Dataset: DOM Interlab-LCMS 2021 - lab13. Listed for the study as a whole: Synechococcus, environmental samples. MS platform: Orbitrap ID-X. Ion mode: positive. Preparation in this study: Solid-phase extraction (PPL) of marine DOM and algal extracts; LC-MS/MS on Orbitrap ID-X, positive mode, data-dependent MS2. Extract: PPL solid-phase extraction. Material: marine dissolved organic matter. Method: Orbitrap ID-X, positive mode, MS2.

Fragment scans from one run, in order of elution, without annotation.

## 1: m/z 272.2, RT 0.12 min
193.1=100.0  211.1=83.0  85.0=80.6  267.2=52.7  249.1=45.0  221.1=38.5  173.5=28.6  239.2=28.5  175.1=26.5  221.1=15.1  103.1=9.8  165.1=9.4  121.1=8.7  249.1=7.4  183.1=7.1  216.1=6.4  229.2=5.7  231.1=5.6

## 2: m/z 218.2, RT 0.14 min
115.1=100.0  177.1=91.0  195.2=63.7  56.0=19.8  133.1=16.8  136.1=11.7  218.2=7.9  105.1=7.8  167.2=7.2  138.1=6.9  154.1=6.8  129.1=5.5  149.1=5.2  97.1=4.8  208.2=4.3  154.1=4.3  173.5=4.3  91.0=4.2

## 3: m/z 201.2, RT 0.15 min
132.1=100.0  150.1=53.9  178.2=22.2  160.1=21.0  116.1=17.9  114.1=8.4  173.2=8.2  134.1=7.4  156.1=6.3  73.0=4.6  178.1=4.6  133.1=4.2  155.1=3.5  57.0=3.1  60.1=2.9  115.1=2.6  95.2=2.3  123.2=2.2

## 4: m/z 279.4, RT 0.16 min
279.4=100.0  219.3=41.5  149.2=14.3  234.2=9.4  173.5=7.5  216.2=7.2  172.1=7.1  216.1=4.0  279.4=2.4  57.1=2.4  256.1=2.2  118.1=1.8  206.1=1.7  220.3=1.7  85.0=1.6  67.1=1.6  279.5=1.5  238.2=1.5

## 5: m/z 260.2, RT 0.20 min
173.1=100.0  155.1=47.3  196.2=24.7  209.1=20.6  173.1=19.4  132.1=18.0  137.1=17.1  196.2=15.6  191.2=15.1  173.2=14.8  160.1=13.1  116.1=12.7  237.1=12.4  178.1=11.1  191.2=8.9  191.1=8.8  227.1=8.1  137.1=6.5

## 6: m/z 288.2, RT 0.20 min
227.1=100.0  283.2=31.1  255.1=26.3  209.1=19.8  265.1=13.4  237.1=7.4  250.2=6.9  181.1=6.5  229.2=3.0  199.1=2.8  206.1=2.3

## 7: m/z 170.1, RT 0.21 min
115.1=100.0  129.1=54.2  56.0=39.8  97.1=31.8  170.3=27.1  147.1=16.1  93.1=6.7  170.3=4.2  92.1=2.9  138.1=2.7  55.1=2.7  106.1=2.3  128.2=2.1

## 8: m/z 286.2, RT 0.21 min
225.1=100.0  281.2=26.9  253.1=23.1  173.5=19.2  207.1=17.6  226.1=12.5  263.1=7.5  57.1=6.6  227.2=5.9  223.3=5.6  245.1=5.6  251.4=5.5  217.1=5.5  248.2=5.4  269.4=5.3  268.5=5.0  269.4=4.7  59.0=4.6

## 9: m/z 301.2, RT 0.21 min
237.1=100.0  209.1=75.1  227.1=26.4  232.1=24.2  255.1=22.9  260.2=19.9  173.5=15.4  191.1=11.9  238.1=9.5  219.1=8.9  173.1=8.4  196.2=7.8  95.2=7.1  191.1=6.4  250.1=6.1  164.0=5.7  137.2=5.2  81.2=5.1

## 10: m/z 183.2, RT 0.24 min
114.1=100.0  132.1=54.6  73.0=21.2  160.1=17.3  57.0=14.8  142.1=12.2  91.0=11.9  119.1=10.4  155.1=7.6  142.1=3.5  123.2=2.9  119.1=2.1

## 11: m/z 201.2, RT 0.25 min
132.1=100.0  116.1=42.3  160.1=29.2  150.1=18.4  114.1=9.4  178.2=8.3  134.1=5.3  57.0=3.4  73.0=2.9  123.2=2.6  60.1=2.6  156.1=2.6  178.1=2.4  142.1=2.3  155.1=2.2  81.2=2.1

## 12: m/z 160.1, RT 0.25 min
132.1=100.0  150.1=52.8  114.1=30.8  73.0=26.0  91.0=14.4  57.0=13.1  60.1=9.9  116.1=9.6  134.1=5.4  71.0=4.4  155.1=4.0  89.1=2.9  160.1=2.9  109.1=2.4  90.1=2.2

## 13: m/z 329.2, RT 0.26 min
265.1=100.0  209.1=62.7  237.1=35.0  227.1=23.0  247.1=22.8  283.2=14.0  191.1=12.4  255.1=8.0  266.1=6.0  219.1=5.2  99.1=4.0  173.0=2.9  288.2=2.7

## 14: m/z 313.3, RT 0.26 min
267.2=100.0  249.1=86.0  193.1=61.5  211.1=41.6  221.1=38.8  85.0=37.2  239.2=23.4  175.1=23.3  268.2=12.0  291.2=10.8  173.5=9.6  272.2=8.2  290.2=7.9  231.1=5.9  285.2=5.8  103.1=5.5  203.1=4.2  216.1=4.0

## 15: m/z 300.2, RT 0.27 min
254.1=100.0  174.0=82.6  192.1=79.3  236.1=73.9  164.0=63.7  277.2=59.7  237.1=59.6  209.1=57.0  173.5=21.9  227.1=18.5  259.1=16.5  146.0=13.2  224.1=12.0  260.2=10.9  232.1=10.9  255.1=9.3  283.5=9.0  219.1=8.1

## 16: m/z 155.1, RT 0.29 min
114.1=100.0  73.0=91.9  91.0=79.1  132.1=61.7  109.1=16.9  155.1=7.0  150.1=4.2  114.2=3.9

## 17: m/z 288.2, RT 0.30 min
209.1=100.0  265.1=47.2  227.1=39.1  237.1=33.7  191.1=16.5  247.1=12.2  255.1=8.2  229.2=7.8  283.2=6.7  181.1=5.8  188.1=4.1  219.1=3.5  173.0=3.3  173.5=3.0  202.1=2.7  232.1=2.6

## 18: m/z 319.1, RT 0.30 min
273.1=100.0  245.1=47.2  268.2=22.3  296.2=17.8  199.1=13.3  296.2=11.5  247.1=9.6  227.1=8.7  255.1=8.6  217.1=7.3  173.5=7.2  114.1=6.5  232.2=4.8  227.1=4.4  291.2=4.4  255.1=4.3  299.1=3.9  265.1=3.7

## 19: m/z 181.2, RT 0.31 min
117.1=100.0  112.1=40.6  140.1=31.0  99.1=26.8  58.0=21.9  140.1=7.1  55.0=6.8  130.1=5.8  181.3=5.8  71.0=5.1  181.3=4.4  121.2=4.0  127.1=3.9  93.2=3.6  163.3=3.6  89.0=3.5  107.2=3.2  135.2=3.2

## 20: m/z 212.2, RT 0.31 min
171.2=100.0  130.1=73.0  148.1=50.0  212.2=48.5  189.1=43.1  89.0=32.0  148.2=19.6  194.1=17.2  148.1=16.2  173.5=14.5  132.1=13.4  153.1=11.1  171.1=9.8  148.1=8.6  152.3=8.1  107.1=8.0  138.2=7.5  114.1=7.0

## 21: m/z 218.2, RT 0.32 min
132.1=100.0  160.1=50.8  116.1=45.3  150.1=20.1  173.1=15.9  173.2=12.7  178.2=8.5  191.2=8.0  115.1=7.8  203.3=7.0  173.5=6.9  178.1=6.5  177.1=6.4  131.2=6.3  155.1=6.0  91.1=5.7  134.1=5.6  174.2=5.4

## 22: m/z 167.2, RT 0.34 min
85.0=100.0  103.1=23.2  107.2=14.5  121.1=11.4  167.3=9.7  93.2=8.9  139.2=8.7  57.0=8.5  167.2=7.9  79.1=7.6  57.1=7.5  149.2=7.3  109.2=6.3  144.1=6.2  121.2=6.0  81.2=5.9  103.1=5.8  149.2=5.7

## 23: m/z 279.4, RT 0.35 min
279.4=100.0  219.3=35.3  149.2=15.6  201.2=10.4  216.1=5.0  216.2=4.6  172.1=3.5  57.1=3.1  198.1=2.8  173.5=2.8  279.5=2.2  279.4=2.2  85.0=2.0  173.5=1.7  256.1=1.6  191.3=1.6  95.1=1.5  81.2=1.4

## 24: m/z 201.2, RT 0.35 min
132.1=100.0  150.1=57.1  178.2=22.6  160.1=17.6  116.1=17.1  173.2=10.5  134.1=8.2  114.1=7.5  73.0=5.3  155.1=4.1  123.2=3.8  156.1=3.6  60.1=3.2  95.2=3.1  151.2=3.1  81.2=2.9  57.0=2.9  178.1=2.5

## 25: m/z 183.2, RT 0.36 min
114.1=100.0  132.1=18.0  142.1=17.1  57.0=16.6  73.0=10.9  91.0=8.3  160.1=6.7  119.1=5.9  98.1=5.4  123.2=3.0  142.1=2.1

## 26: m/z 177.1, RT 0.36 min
149.2=100.0  115.1=50.9  56.0=25.2  177.3=15.7  121.1=14.1  173.5=13.8  177.3=13.0  177.1=11.4  133.1=10.8  131.2=8.5  149.2=7.3  121.2=7.2  154.1=7.2  177.2=6.8  73.0=6.6  173.5=6.3  91.1=6.2  113.1=5.7

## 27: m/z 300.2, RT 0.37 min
254.1=100.0  192.1=77.5  236.1=62.6  174.0=56.5  237.1=51.1  164.0=50.9  277.2=42.5  209.1=31.4  173.5=23.6  255.1=16.9  259.1=15.1  146.0=14.9  205.1=11.5  227.1=9.8  283.5=9.7  265.4=8.8  283.4=8.6  219.1=8.6

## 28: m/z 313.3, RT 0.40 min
249.1=100.0  193.1=44.5  175.1=41.7  231.1=35.4  221.1=30.3  85.0=27.1  267.2=16.8  203.1=12.6  211.1=8.2  91.1=6.9  268.2=6.6  250.1=6.4  239.2=5.8  272.2=4.9  291.2=4.2  103.1=4.0  273.2=3.8  173.5=3.6

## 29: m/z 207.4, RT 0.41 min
85.0=100.0  103.1=23.4  126.1=16.7  144.1=16.4  149.1=10.1  190.2=9.2  121.1=6.4  167.2=5.3  89.1=4.9  131.1=3.7  57.1=2.9  207.3=2.7  57.0=2.6  207.3=2.3

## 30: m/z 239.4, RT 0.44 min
130.1=100.0  176.2=73.6  148.1=63.2  158.1=54.8  89.1=24.9  179.3=20.9  239.4=18.2  133.2=17.6  173.5=17.4  161.3=16.2  114.1=16.0  239.4=15.1  161.3=15.1  95.2=14.8  119.2=14.8  81.2=14.7  193.3=14.4  198.2=13.0

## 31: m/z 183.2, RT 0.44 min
114.1=100.0  132.1=54.3  73.0=20.9  160.1=17.8  91.0=12.4  142.1=11.9  57.0=11.5  119.1=11.3  155.1=7.4  123.2=5.5  142.1=2.8  109.1=2.7  95.2=2.6  60.0=2.3  137.1=2.2  119.1=2.1

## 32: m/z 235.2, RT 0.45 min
194.1=100.0  171.1=36.2  189.1=32.8  212.2=30.5  114.1=13.5  235.4=4.2  235.4=4.2  173.5=2.6  132.1=2.6  175.2=2.3  235.3=2.2

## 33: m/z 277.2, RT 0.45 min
254.1=100.0  192.1=67.5  164.0=42.8  277.2=30.7  182.1=28.1  212.2=21.7  174.0=21.6  173.5=14.2  210.1=13.2  213.2=11.2  215.1=8.3  194.1=8.0  214.1=7.7  217.3=7.4  242.1=6.6  277.4=6.1  189.1=5.7  205.1=5.5

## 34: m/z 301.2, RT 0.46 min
237.1=100.0  209.1=70.0  227.1=25.2  255.1=20.6  173.5=20.2  232.1=19.9  260.2=17.7  191.1=13.4  301.4=12.6  250.2=10.7  173.1=10.1  196.2=9.9  219.1=9.7  214.2=9.1  237.2=8.5  238.1=7.3  95.2=7.1  301.5=7.0

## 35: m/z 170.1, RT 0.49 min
115.1=100.0  129.1=40.1  56.0=29.1  170.3=26.5  147.1=24.9  138.1=10.0  93.1=9.1  97.1=6.8  170.3=6.3  55.1=5.6  92.1=4.1  107.2=3.0  83.1=3.0  147.1=2.7  89.1=2.6  111.2=2.6  79.1=2.2  110.2=2.2

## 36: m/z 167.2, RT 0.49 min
85.0=100.0  103.1=24.9  107.2=13.0  167.3=12.0  149.2=11.8  79.1=10.0  57.0=9.1  109.2=8.9  121.1=8.7  57.1=7.8  93.2=7.7  139.2=7.1  167.2=7.0  149.2=5.9  121.2=5.4  81.2=4.4  126.1=4.3  144.1=4.0

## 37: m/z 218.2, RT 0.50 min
132.1=100.0  150.1=52.9  160.1=35.8  178.2=29.7  191.2=24.3  173.5=21.0  173.1=19.2  116.1=15.0  173.2=13.8  178.3=12.4  115.1=10.9  191.2=9.8  131.2=9.6  196.2=9.0  155.1=8.3  105.2=8.2  174.2=7.8  203.3=7.3

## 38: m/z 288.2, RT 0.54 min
227.1=100.0  255.1=30.7  283.2=29.4  209.1=16.6  265.1=11.1  250.2=7.7  237.1=7.1  181.1=5.0  173.5=5.0  229.2=4.1  206.1=3.3  247.2=2.7  199.1=2.2  228.1=2.2  232.1=2.1

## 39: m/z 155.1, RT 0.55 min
114.1=100.0  73.0=94.9  91.0=82.1  132.1=64.1  109.1=17.7  114.2=7.2  155.1=6.7  150.1=5.4  155.3=3.9  109.2=2.4  73.1=2.3

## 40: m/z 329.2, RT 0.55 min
265.1=100.0  209.1=67.3  237.1=35.3  227.1=25.8  247.1=23.2  283.2=16.1  191.1=11.9  255.1=9.1  219.1=6.4  99.1=5.5  266.1=4.4  173.0=2.7  210.1=2.7  288.2=2.5

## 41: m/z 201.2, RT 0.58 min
132.1=100.0  150.1=57.8  178.2=24.9  160.1=21.5  116.1=16.9  173.2=10.3  134.1=8.5  114.1=8.3  123.2=4.8  73.0=4.7  95.2=4.7  156.1=4.1  81.2=4.0  60.1=3.7  155.1=3.7  57.0=2.9  151.2=2.9  201.3=2.4

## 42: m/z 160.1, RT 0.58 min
132.1=100.0  114.1=43.5  116.1=25.3  150.1=20.9  57.0=20.9  73.0=19.0  91.0=14.1  60.1=9.0  71.0=5.2  134.1=3.0  142.1=2.9  155.1=2.6  90.1=2.5  160.1=2.3  160.2=2.2  89.1=2.1

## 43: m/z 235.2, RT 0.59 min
212.2=100.0  189.1=72.4  194.1=46.8  171.1=16.1  114.1=12.4  235.2=10.7  132.1=7.7  235.4=5.2  207.1=5.1  235.4=4.0  173.5=3.1  208.2=2.6  235.3=2.6  173.5=2.5  161.3=2.2  175.3=2.1  230.2=2.0

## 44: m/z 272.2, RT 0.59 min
193.1=100.0  85.0=59.1  249.1=53.3  175.1=52.2  221.1=33.6  231.1=19.4  211.1=19.0  173.5=13.6  103.1=11.9  267.2=11.7  203.1=9.5  239.2=8.2  237.3=6.8  111.2=6.6  165.1=6.2  237.4=5.5  255.4=5.1  221.1=4.8

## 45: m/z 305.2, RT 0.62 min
254.1=100.0  192.1=38.9  227.1=28.9  277.2=24.7  164.0=22.9  283.2=20.0  182.1=15.2  174.0=14.7  173.5=11.5  282.2=10.4  255.1=9.6  259.1=8.2  265.1=6.2  210.1=5.7  209.1=5.6  214.1=4.9  282.2=4.6  305.5=4.5

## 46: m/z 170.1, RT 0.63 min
115.1=100.0  129.1=39.5  56.0=27.5  147.1=22.2  170.3=21.9  138.1=10.6  97.1=6.0  93.1=5.3  92.1=4.1  170.3=3.2  170.2=3.2  147.1=2.9  55.1=2.9  170.1=2.3  83.1=2.2  124.1=2.2  124.2=2.1

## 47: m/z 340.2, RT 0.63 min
289.1=100.0  173.5=27.1  317.2=26.6  271.1=23.7  307.2=22.5  245.1=15.8  299.1=10.9  279.1=7.9  261.1=6.9  245.4=6.2  323.4=5.6  153.1=5.5  124.7=5.2  234.0=5.1  173.5=5.1  179.1=5.1  109.6=4.9  300.2=4.9

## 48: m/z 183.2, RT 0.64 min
114.1=100.0  132.1=54.3  73.0=21.2  160.1=18.1  57.0=14.7  142.1=12.6  91.0=11.4  119.1=8.0  155.1=7.0  123.2=4.2  142.1=2.7

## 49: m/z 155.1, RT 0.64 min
114.1=100.0  73.0=92.1  91.0=73.9  132.1=25.1  109.1=9.8  114.2=5.0  155.3=2.6  67.1=2.1

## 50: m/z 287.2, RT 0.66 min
227.1=100.0  283.2=33.7  255.1=25.9  226.1=18.2  209.1=17.7  265.1=9.5  237.1=7.4  173.5=6.8  250.2=6.3  282.2=5.4  254.1=5.3  287.4=4.8  181.1=4.3  273.5=3.9  81.2=3.7  109.2=3.2  121.2=3.1  57.1=3.0

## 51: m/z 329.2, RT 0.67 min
283.2=100.0  227.1=77.7  255.1=38.8  265.1=36.6  209.1=14.8  237.1=8.0  306.2=7.7  284.2=5.6  250.2=5.2  99.1=4.6  288.2=3.6  247.1=2.5  228.1=2.4  278.2=2.4  256.1=2.2

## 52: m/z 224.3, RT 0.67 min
114.1=100.0  142.1=57.0  160.1=22.0  132.1=16.0  98.1=9.9  57.0=9.0  224.4=8.5  93.2=6.1  73.0=6.0  91.0=4.5  165.2=3.6  156.1=3.1  121.2=2.3  138.1=2.1

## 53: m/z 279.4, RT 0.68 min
279.4=100.0  219.3=46.2  149.2=19.6  173.5=4.2  216.2=3.9  234.2=3.9  172.1=3.7  198.2=3.2  57.1=3.2  201.2=3.0  216.2=2.7  279.4=2.0  220.3=2.0  216.2=1.9  256.1=1.7  145.2=1.7  216.1=1.7  95.2=1.6

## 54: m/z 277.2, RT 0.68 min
192.1=100.0  254.1=99.2  236.1=78.4  164.0=78.0  174.0=67.1  194.1=29.2  277.2=25.0  195.2=22.1  173.5=21.2  236.2=19.8  146.0=17.2  259.2=15.7  213.1=14.0  195.1=13.9  277.4=13.5  224.1=11.1  215.1=10.7  217.3=10.3

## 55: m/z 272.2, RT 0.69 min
193.1=100.0  211.1=75.6  85.0=73.3  267.2=54.8  249.1=48.5  221.1=37.0  173.5=31.4  239.2=27.1  175.1=22.6  193.1=22.2  249.2=19.0  103.1=12.7  250.2=9.5  221.2=8.9  222.2=8.5  221.1=8.3  165.1=7.8  178.1=7.0

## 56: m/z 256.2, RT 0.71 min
195.1=100.0  251.2=57.1  223.2=29.1  177.1=14.8  233.2=12.3  85.0=9.8  218.2=7.7  133.0=7.6  233.2=5.3  159.1=4.7  256.5=4.5  167.1=4.2  177.1=4.1  205.1=3.9  205.1=3.0  246.2=2.4  213.2=2.4  173.5=2.2

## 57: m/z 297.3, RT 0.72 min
233.2=100.0  177.1=33.7  205.1=22.8  251.2=17.0  195.1=13.1  215.1=12.0  234.2=5.8  223.2=5.8  85.0=5.2  159.1=5.0  256.2=4.9  187.1=3.9  159.1=2.6

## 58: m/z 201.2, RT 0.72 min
85.0=100.0  162.2=41.8  144.1=38.4  103.1=18.1  116.1=7.9  121.1=7.5  134.1=7.2  180.2=5.7  98.1=5.1  157.1=4.1  144.2=3.4  97.2=3.4  125.2=3.2  55.1=2.7  57.0=2.0

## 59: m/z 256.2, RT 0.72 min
195.1=100.0  251.2=61.9  223.2=30.4  85.0=15.9  233.2=13.2  133.0=12.4  177.1=10.9  177.1=9.0  159.1=8.7  233.2=6.7  218.2=6.4  256.5=5.9  173.5=5.5  205.1=5.0  205.1=4.9  213.2=3.3  103.1=3.2  246.2=3.2

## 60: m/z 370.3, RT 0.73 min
233.2=100.0  215.1=49.8  288.2=20.3  251.2=19.9  242.2=14.8  260.2=13.9  329.3=11.9  173.5=11.7  289.2=11.1  187.1=10.8  219.2=9.5  205.1=9.4  85.0=7.3  201.2=7.2  217.2=7.1  347.3=7.0  159.1=7.0  261.2=6.6

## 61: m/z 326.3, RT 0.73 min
257.2=100.0  275.2=72.9  303.2=43.6  189.1=36.5  267.2=34.8  247.2=26.9  285.2=24.9  285.2=23.7  229.2=23.4  281.2=22.8  221.2=21.9  258.2=19.5  262.2=14.9  276.2=12.4  207.2=11.5  173.5=11.1  299.3=9.7  244.2=8.9

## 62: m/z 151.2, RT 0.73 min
128.1=100.0  100.1=63.8  105.1=54.0  118.2=44.9  146.2=42.5  87.1=34.4  69.1=21.3  123.1=14.8  82.1=11.4  151.2=11.0  110.1=6.5  123.2=5.4  141.2=4.8

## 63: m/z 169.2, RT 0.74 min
128.1=100.0  146.2=64.5  118.2=63.3  100.1=59.0  110.1=36.0  82.1=26.3  87.1=22.0  69.1=21.1  136.2=15.1  105.1=13.5  164.2=5.0  151.2=2.5

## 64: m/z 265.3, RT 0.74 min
219.2=100.0  201.2=21.7  191.2=20.3  242.2=8.1  220.2=5.3  163.2=3.8  173.1=3.6

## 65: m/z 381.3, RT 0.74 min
91.1=100.0  273.2=42.7  205.2=31.2  285.2=24.4  173.5=21.1  335.3=17.8  199.2=14.5  221.2=13.5  359.2=11.2  381.6=10.2  245.1=9.0  331.2=7.6  340.3=7.6  219.2=6.7  227.1=6.7  353.3=6.3  381.5=6.2  165.1=5.7

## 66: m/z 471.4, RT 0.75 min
221.2=100.0  289.2=91.3  91.1=87.0  335.2=38.4  403.3=12.1  227.2=7.8  267.2=7.2  199.2=6.8  336.2=6.7  159.1=5.6  290.2=4.0  222.2=3.5  205.2=3.4  404.3=3.3  285.2=3.2  173.5=2.9  173.5=2.3

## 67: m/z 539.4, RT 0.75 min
289.2=100.0  221.2=82.1  91.1=61.9  335.2=32.1  403.3=17.7  336.2=9.7  404.3=7.3  290.2=6.8  227.2=5.5  159.1=5.1  267.2=3.9  205.2=3.6  353.3=2.7  222.2=2.7  273.2=2.5  285.2=2.2

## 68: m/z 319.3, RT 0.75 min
91.1=100.0  205.2=37.3  165.1=28.6  319.5=4.3  206.2=4.0  319.4=3.0  319.5=2.9  269.2=2.8  173.5=2.4  319.5=2.4  279.2=2.2

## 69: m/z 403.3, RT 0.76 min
91.1=100.0  291.2=55.2  165.1=43.5  221.2=24.6  81.0=23.9  337.2=20.9  279.2=15.3  289.2=13.9  177.1=12.5  292.2=11.8  173.5=10.3  337.2=8.6  251.2=7.9  269.2=7.8  173.5=7.3  223.2=6.2  269.2=5.0  315.4=4.9

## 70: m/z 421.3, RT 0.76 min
217.1=100.0  91.1=93.9  81.0=79.9  227.2=67.0  159.1=46.7  165.1=7.2  353.2=6.8  149.1=3.4  295.2=3.0  239.2=3.0  307.2=2.7  267.2=2.2  421.6=2.0

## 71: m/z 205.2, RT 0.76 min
91.1=100.0  146.2=58.1  164.2=20.7  136.2=19.0  118.2=13.4  205.3=11.8  125.2=10.4  187.3=9.6  187.2=9.1  128.1=7.3  159.2=7.2  169.2=5.3  173.5=5.0  165.1=4.7  177.2=4.6  173.5=4.1  83.1=3.6  100.1=2.5

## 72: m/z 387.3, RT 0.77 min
91.1=100.0  205.2=70.7  165.1=62.4  319.3=37.9  279.2=30.1  387.6=20.9  81.0=17.0  173.5=15.2  320.3=10.2  83.0=9.5  206.2=8.6  267.3=5.8  177.2=5.8  251.2=5.6  183.1=5.2  387.6=5.0  387.5=4.5  273.2=4.1

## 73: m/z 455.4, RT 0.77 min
91.1=100.0  205.2=44.2  273.2=44.2  81.0=41.8  165.1=29.1  83.0=28.0  319.3=18.4  414.7=17.4  251.2=10.4  279.2=9.8  347.2=6.5  329.1=5.8  267.3=5.0  274.2=4.9  289.2=4.3  271.1=4.0  173.5=4.0  359.2=3.8

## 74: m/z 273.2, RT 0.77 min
91.1=100.0  165.1=17.1  273.4=14.5  205.2=11.6  173.5=3.8  273.4=2.6  209.2=2.4  250.2=2.3
